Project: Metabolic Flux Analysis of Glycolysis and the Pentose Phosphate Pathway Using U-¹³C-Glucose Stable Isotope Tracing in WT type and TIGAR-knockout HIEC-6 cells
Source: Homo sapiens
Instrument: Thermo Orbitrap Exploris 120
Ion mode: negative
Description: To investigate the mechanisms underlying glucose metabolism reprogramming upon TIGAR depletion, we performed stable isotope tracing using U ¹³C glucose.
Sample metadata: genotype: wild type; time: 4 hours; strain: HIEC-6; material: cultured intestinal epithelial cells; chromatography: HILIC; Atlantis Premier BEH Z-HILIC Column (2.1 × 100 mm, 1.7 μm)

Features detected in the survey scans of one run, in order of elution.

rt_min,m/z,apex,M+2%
3.06,349.091,1.7e5,-
3.06,130.087,5.0e5,-
3.07,223.028,6.6e5,-
3.07,159.939,4.8e5,-
3.08,170.997,5.1e5,-
3.08,146.966,2.8e5,-
3.09,165.837,3.0e5,-
3.09,168.989,3.0e5,-
3.09,160.936,7.2e5,-
3.10,168.989,3.2e5,-
3.11,143.991,1.7e5,-
3.12,92.034,4.9e5,-
3.12,135.895,3.3e5,31
3.12,132.900,1.7e5,-
3.13,136.892,9.5e5,-
3.13,160.936,7.1e5,-
3.13,119.947,2.0e5,-
3.14,165.837,3.1e5,-
3.14,187.885,2.4e5,-
3.14,211.929,3.8e5,-
3.14,116.072,1.4e6,-
3.14,172.958,1.0e6,-
3.14,114.934,4.9e5,-
3.14,191.984,4.9e5,-
3.14,161.914,4.9e5,-
3.14,92.928,2.6e5,-
3.14,157.013,1.8e5,-
3.14,94.925,1.7e5,-
3.14,210.931,1.7e5,-
3.15,154.947,1.7e6,-
3.15,117.929,1.1e6,-
3.15,314.930,6.9e5,-
3.15,178.984,6.8e5,-
3.15,216.854,5.6e5,-
3.15,232.925,5.1e5,-
3.15,272.883,4.7e5,-
3.15,221.031,4.7e5,-
3.15,256.961,4.3e5,-
3.15,298.130,2.3e5,-
3.15,481.983,2.2e5,-
3.15,155.947,1.8e5,-
3.15,211.039,1.8e5,-
3.15,83.025,1.6e5,-
3.15,119.017,1.6e5,-
3.15,317.977,2.7e5,-
3.15,115.921,1.7e5,-
3.16,235.979,2.4e5,-
3.16,304.979,2.1e5,-
3.17,114.056,1.2e6,-
3.18,160.936,1.0e6,-
3.18,199.072,4.6e5,-
3.18,218.958,2.7e5,-
3.19,201.025,6.2e5,-
3.19,130.087,4.3e5,-
3.19,134.895,1.7e6,-
3.19,159.939,4.7e5,25
3.19,92.034,4.5e5,-
3.19,172.830,3.4e5,-
3.19,190.986,3.0e5,-
3.20,191.984,6.7e5,-
3.20,168.836,4.5e5,-
3.21,116.072,5.3e5,-
3.21,85.004,4.3e5,-
3.22,89.024,6.4e5,-
3.22,291.016,4.9e5,14
3.22,249.005,2.1e5,-
3.22,242.927,9.0e5,61
3.22,266.971,2.9e5,34
3.22,196.059,2.3e5,17
3.22,346.058,2.0e5,22
3.22,290.018,1.9e5,-
3.22,206.950,1.8e5,-
3.22,322.014,1.7e5,30
3.23,116.072,4.5e5,-
3.24,238.969,2.6e5,-
3.24,217.003,1.2e6,-
3.24,170.833,7.0e5,-
3.25,202.048,1.9e5,-
3.25,191.984,7.0e5,-
3.25,114.934,2.5e5,-
3.26,114.949,3.3e5,-
3.26,235.979,1.8e5,-
3.26,307.112,4.1e5,-
3.26,85.004,3.7e5,-
3.26,229.135,2.4e5,-
3.27,181.070,8.8e5,-
3.27,189.040,3.2e5,-
3.27,236.953,2.0e5,-
3.28,379.008,4.5e5,-
3.28,119.050,3.4e5,-
3.28,378.010,3.1e5,-
3.28,181.029,1.8e5,-
3.28,460.014,1.7e5,-
3.28,202.049,7.2e5,-
3.28,357.026,5.7e5,-
3.28,405.104,4.1e5,-
3.28,206.049,3.9e5,21
3.28,114.934,2.8e5,-
3.28,298.003,2.2e5,-
3.28,332.982,1.7e5,-
3.28,500.061,1.7e5,-
3.28,297.005,1.7e5,-
3.28,308.938,1.6e6,-
3.28,163.040,9.2e5,-
3.28,217.991,7.7e5,-
3.28,265.044,6.9e5,-
3.28,454.035,5.5e5,38
3.28,238.025,5.1e5,26
3.28,296.007,4.8e5,-
3.28,356.029,3.5e5,40
3.28,192.034,3.2e5,-
3.28,93.035,2.7e5,-
3.28,399.096,2.7e5,-
3.28,313.934,2.3e5,100
3.28,421.078,2.1e5,-
3.28,121.030,2.0e5,-
3.28,335.957,1.9e5,-
3.29,383.122,1.1e6,-
3.29,262.070,7.1e5,-
3.29,160.936,5.2e5,-
3.29,195.906,4.9e5,-
3.29,284.052,3.5e5,-
3.29,417.060,3.5e5,44
3.29,100.934,3.0e5,-
3.29,478.079,2.5e5,-
3.29,192.911,1.8e5,-
3.29,310.935,9.3e5,17
3.29,249.981,2.7e5,-
3.29,218.022,1.9e5,-
3.30,146.966,3.3e5,-
3.30,102.020,2.5e5,-
3.30,177.968,1.6e5,-
3.30,121.030,2.4e5,-
3.30,115.921,2.1e5,-
3.31,130.087,4.2e5,-
3.31,146.046,3.4e5,-
3.31,160.936,4.6e5,-
3.32,168.989,2.5e5,-
3.33,191.984,7.0e5,-
3.34,383.177,3.6e5,-
3.34,287.017,2.9e5,-
3.34,377.157,2.9e5,-
3.34,181.072,1.3e6,2
3.34,223.069,1.1e6,-
3.34,201.026,5.8e5,18
3.34,217.048,3.9e5,-
3.34,85.004,3.1e5,-
3.34,186.089,2.2e5,-
3.35,236.971,1.7e6,-
3.35,190.986,2.9e5,-
3.35,160.936,5.6e5,-
3.35,399.980,1.6e5,-
3.36,191.984,6.2e5,-
3.36,481.983,1.9e5,-
3.37,211.929,5.2e5,30
3.37,190.859,4.9e5,-
3.37,174.829,4.3e5,-
3.37,146.863,4.3e5,-
3.37,187.885,3.6e5,-
3.37,85.004,2.9e5,-
3.37,189.882,2.5e5,-
3.37,210.931,2.4e5,-
3.37,174.827,2.3e5,-
3.37,176.826,2.2e5,-
3.37,153.869,1.1e6,-
3.37,302.052,1.0e6,-
3.37,195.811,1.0e6,-
3.37,285.045,7.4e5,-
3.37,216.854,7.0e5,-
3.37,155.866,6.8e5,-
3.37,225.066,6.8e5,-
3.37,271.093,6.5e5,-
3.37,291.066,6.5e5,-
3.37,146.867,5.9e5,-
3.37,99.926,5.6e5,-
3.37,238.913,5.1e5,-
3.37,144.870,4.3e5,-
3.37,138.890,4.3e5,-
3.37,240.051,4.1e5,-
3.37,320.062,4.0e5,-
3.37,96.922,4.0e5,-
3.37,176.859,2.7e5,-
3.37,192.034,2.6e5,-
3.37,132.030,2.3e5,-
3.37,150.887,1.7e5,-
3.37,180.856,1.7e5,-
3.37,213.088,1.7e5,-
3.38,201.071,9.9e5,-
3.38,130.889,9.8e5,-
3.38,180.860,7.9e5,-
3.38,195.044,6.1e5,-
3.38,219.045,5.4e5,-
3.38,174.861,4.3e5,-
3.38,128.035,4.3e5,-
3.38,216.965,3.7e5,-
3.38,179.860,3.0e5,-
3.38,182.856,2.8e5,-
3.38,102.020,2.5e5,-
3.38,87.973,2.4e5,-
3.38,607.193,2.1e5,-
3.38,129.869,2.1e5,-
3.38,283.030,1.9e5,-
3.38,129.893,1.8e5,-
3.38,129.871,1.7e5,-
3.38,142.973,4.2e5,-
3.38,195.976,3.7e5,-
3.38,120.032,2.6e5,-
3.38,193.979,2.5e5,-
3.38,694.667,2.4e5,-
3.39,835.342,1.6e5,-
3.40,840.003,1.9e5,-
3.41,135.895,1.5e6,-
3.41,837.340,2.3e5,-
3.41,694.001,1.7e5,-
3.42,89.024,6.7e5,-
3.42,838.006,3.3e5,-
3.43,220.050,5.7e5,-
3.43,100.926,5.0e5,-
3.43,379.146,3.3e5,-
3.43,222.047,2.4e5,-
3.43,132.868,9.2e5,-
3.43,132.900,8.0e5,-
3.44,136.863,2.8e5,-
3.44,837.007,2.2e5,-
3.44,162.839,1.2e6,-
3.45,132.868,1.1e6,-
3.45,195.044,6.6e5,-
3.46,129.032,1.8e5,-
3.46,695.332,2.2e5,-
3.46,183.066,2.0e5,-
3.46,874.672,1.6e5,-
3.46,160.842,1.4e6,-
3.46,258.110,7.5e5,-
3.46,120.032,2.9e5,-
3.46,693.335,2.4e5,-
3.47,73.029,3.0e5,-
3.47,836.675,2.2e5,-
3.47,84.951,2.0e5,-
3.47,982.010,1.6e5,-
3.48,132.868,1.4e6,-
3.48,136.863,5.0e5,-
3.48,839.337,1.6e5,-
3.48,116.929,1.5e6,-
3.48,89.024,9.6e5,-
3.48,97.931,3.9e5,-
3.48,101.924,2.2e5,-
3.48,197.973,1.8e5,-
3.49,117.019,5.1e5,-
3.49,873.342,2.0e5,-
3.49,696.664,1.8e5,-
3.49,129.893,1.7e5,-
3.49,137.892,1.6e6,-
3.49,140.976,4.3e5,-
3.49,72.943,2.1e5,-
3.49,837.506,2.0e5,-
3.49,129.870,1.9e5,-
3.49,838.505,1.8e5,-
3.50,100.926,7.2e5,-
3.50,130.040,6.1e5,-
3.50,73.029,3.4e5,-
3.50,838.672,3.4e5,-
3.50,216.965,2.0e5,-
3.50,172.832,1.8e5,-
3.51,192.034,6.6e5,-
3.51,82.954,6.1e5,-
3.51,373.125,3.3e5,-
3.51,836.009,2.6e5,-
3.51,89.970,1.8e5,-
3.51,84.045,3.5e5,-
3.51,288.054,2.9e5,-
3.51,324.030,2.6e5,-
3.51,94.925,1.8e6,-
3.51,78.959,9.7e5,-
3.51,283.030,4.5e5,-
3.51,70.946,3.6e5,-
3.51,74.025,3.2e5,-
3.51,320.062,2.9e5,-
3.51,209.950,2.4e5,-
3.51,321.004,2.1e5,-
3.51,253.145,2.0e5,-
3.51,945.011,1.9e5,-
3.51,112.999,1.7e5,-
3.52,220.093,1.6e6,-
3.52,128.892,9.4e5,-
3.52,227.961,6.2e5,-
3.52,96.922,3.8e5,-
3.52,217.083,3.7e5,-
3.52,126.031,1.8e5,-
3.52,132.886,3.5e5,-
3.52,174.947,1.8e5,-
3.53,203.087,1.8e6,-
3.53,96.970,1.4e6,-
3.53,325.027,9.1e5,37
3.53,289.050,7.7e5,-
3.53,302.052,7.4e5,-
3.53,319.007,6.2e5,-
3.53,116.035,5.9e5,-
3.53,240.051,4.3e5,-
3.53,146.046,4.1e5,-
3.53,80.965,3.4e5,-
3.53,176.859,2.4e5,-
3.53,132.049,2.3e5,-
3.53,226.083,1.9e5,-
3.53,614.450,1.8e5,-
3.53,237.916,1.8e5,-
3.53,230.801,1.7e5,-
3.53,170.829,1.4e6,-
3.53,198.954,6.3e5,-
3.53,170.832,5.2e5,-
3.53,98.025,3.9e5,-
3.53,114.056,2.4e5,-
3.54,130.087,6.8e5,-
3.54,220.050,5.2e5,-
3.54,276.932,6.8e5,-
3.54,74.025,4.3e5,-
3.54,165.842,3.9e5,-
3.54,136.863,3.0e5,-
3.54,98.949,2.4e5,-
3.54,258.921,2.3e5,-
3.54,129.871,2.1e5,-
3.54,271.039,2.0e5,-
3.54,201.802,1.8e5,-
3.55,156.945,2.5e5,-
3.55,285.001,2.2e5,-
3.55,234.802,1.9e5,-
3.55,232.925,1.8e5,-
3.55,690.379,1.8e5,-
3.55,218.103,1.8e5,-
3.55,160.937,1.8e5,-
3.55,114.949,7.7e5,-
3.55,201.071,7.5e5,-
3.55,178.859,6.6e5,-
3.55,179.860,3.6e5,-
3.55,192.911,2.2e5,-
3.55,278.981,2.1e5,-
3.55,218.852,1.9e5,-
3.55,636.416,1.9e5,-
3.55,234.799,1.9e5,-
3.55,131.890,1.7e5,-
3.55,218.033,1.6e5,-
3.56,159.939,7.2e5,-
3.56,165.833,3.6e5,-
3.56,142.051,2.7e5,-
3.56,236.799,2.0e5,-
3.56,858.214,1.9e5,-
3.56,197.958,1.6e5,-
3.56,258.764,1.3e6,-
3.56,630.424,5.5e5,-
3.56,168.989,5.5e5,-
3.56,238.913,5.4e5,-
3.56,482.559,5.1e5,-
3.56,170.833,4.5e5,-
3.56,162.839,4.1e5,-
3.56,88.040,3.8e5,-
3.56,116.072,3.8e5,-
3.56,214.859,2.2e5,-
3.56,179.857,2.2e5,-
3.56,323.107,1.9e5,-
3.56,89.024,1.3e6,-
3.56,138.890,1.1e6,-
3.56,256.767,8.7e5,-
3.56,217.854,6.3e5,-
3.56,177.860,5.6e5,-
3.56,174.861,5.3e5,-
3.56,558.489,5.2e5,-
3.56,117.929,4.6e5,-
3.56,710.348,3.5e5,-
3.56,408.627,3.4e5,-
3.56,195.906,3.4e5,-
3.56,164.072,2.7e5,-
3.56,406.629,2.1e5,-
3.56,784.281,2.1e5,-
3.56,157.863,1.9e5,-
3.56,136.888,1.8e5,-
3.56,562.483,1.8e5,-
3.56,988.107,1.8e5,-
3.57,153.869,1.4e6,-
3.57,332.697,1.2e6,-
3.57,334.694,9.7e5,-
3.57,112.896,9.2e5,-
3.57,260.761,8.2e5,-
3.57,330.700,8.0e5,-
3.57,155.866,7.6e5,-
3.57,706.354,7.5e5,-
3.57,704.357,7.3e5,-
3.57,1006.078,7.2e5,-
3.57,1002.084,6.8e5,109
3.57,556.492,6.8e5,-
3.57,632.421,6.7e5,-
3.57,708.351,6.7e5,-
3.57,160.936,6.5e5,-
3.57,1008.076,5.8e5,-
3.57,554.494,5.5e5,-
3.57,336.691,4.7e5,-
3.57,780.287,4.6e5,82
3.57,182.862,4.3e5,-
3.57,628.427,3.6e5,-
3.57,702.359,3.2e5,-
3.57,182.857,3.1e5,-
3.57,118.900,3.1e5,-
